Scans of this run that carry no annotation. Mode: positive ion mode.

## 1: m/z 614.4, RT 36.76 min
mz,intensity
158.1,49
169.6,29
176.1,44
177.1,32
233.2,32
255.2,43
286.7,29
355.3,36
398.4,30
482.3,32
546.3,52
560.3,44
614.4,100
614.5,31

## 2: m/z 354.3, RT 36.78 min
mz,intensity
107.1,31
117.3,31
124.8,45
125.0,25
184.2,30
240.9,22
264.3,36
313.3,100
313.7,26
331.3,29
332.3,32
352.2,33
354.3,31
354.3,29

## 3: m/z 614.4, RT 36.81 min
mz,intensity
118.7,23
121.1,24
140.1,25
159.0,26
220.0,36
341.3,54
342.3,28
378.8,26
383.5,28
546.4,43
547.4,25
560.3,85
614.4,100
614.4,38

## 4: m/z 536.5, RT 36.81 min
mz,intensity
128.4,23
184.1,51
197.0,25
252.3,23
264.3,100
265.3,20
357.2,23
382.3,28
392.3,28
503.6,30
533.3,27
533.9,25
536.3,35
536.5,26

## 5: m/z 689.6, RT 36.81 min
mz,intensity
125.1,21
147.1,17
184.1,100
243.2,16
273.2,17
295.2,16
505.3,23
512.9,16
546.4,19
549.5,28
685.4,16
686.5,17
689.6,49
689.6,17

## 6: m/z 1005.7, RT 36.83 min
mz,intensity
184.1,100
185.1,17
186.1,17
242.9,20
524.4,73
524.4,26
525.4,51
526.3,24
526.4,24
528.3,17
578.6,18
613.5,21
726.5,21
727.5,18

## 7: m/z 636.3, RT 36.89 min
mz,intensity
157.2,45
177.0,53
195.0,50
260.0,73
268.3,45
283.3,49
341.3,51
350.6,54
461.3,66
462.3,68
463.3,88
636.4,100
636.4,47
636.5,61

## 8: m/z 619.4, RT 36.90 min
mz,intensity
122.1,19
167.1,19
181.1,19
184.1,24
185.1,19
221.1,20
227.1,20
231.1,19
342.3,30
404.5,20
512.3,22
547.4,20
616.4,62
619.4,100

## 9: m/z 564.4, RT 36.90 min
mz,intensity
94.7,24
125.0,40
184.1,100
185.1,24
187.4,27
263.2,23
264.2,21
362.9,33
423.4,22
546.5,37
561.2,22
562.3,39
564.3,33
564.4,47

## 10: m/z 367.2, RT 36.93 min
mz,intensity
135.1,28
145.1,30
171.0,29
184.1,23
268.9,28
277.2,22
283.0,25
305.2,22
307.2,24
321.2,22
336.8,23
365.1,24
367.2,100
367.3,47

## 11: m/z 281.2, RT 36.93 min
mz,intensity
51.1,24
55.8,24
97.6,18
145.1,34
158.1,38
182.0,24
224.1,35
229.0,23
240.0,38
240.7,22
247.2,23
256.1,23
279.1,27
281.2,100

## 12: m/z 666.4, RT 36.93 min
mz,intensity
101.1,25
120.0,30
152.9,27
176.1,29
184.1,59
193.8,26
195.1,31
206.0,29
277.1,27
413.0,30
546.4,100
596.3,31
663.4,45
666.4,36

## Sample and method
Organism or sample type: Mus musculus
Mass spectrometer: maXis
Study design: Mass spectrometry of mouse samples from a maternal immune stimulation model of autism. Samples cover feces, intestine, cecum, brain and serum, plus plant feed and control runs.
Material: intestine
Data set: Autism MIA mouse model 20140808
Repository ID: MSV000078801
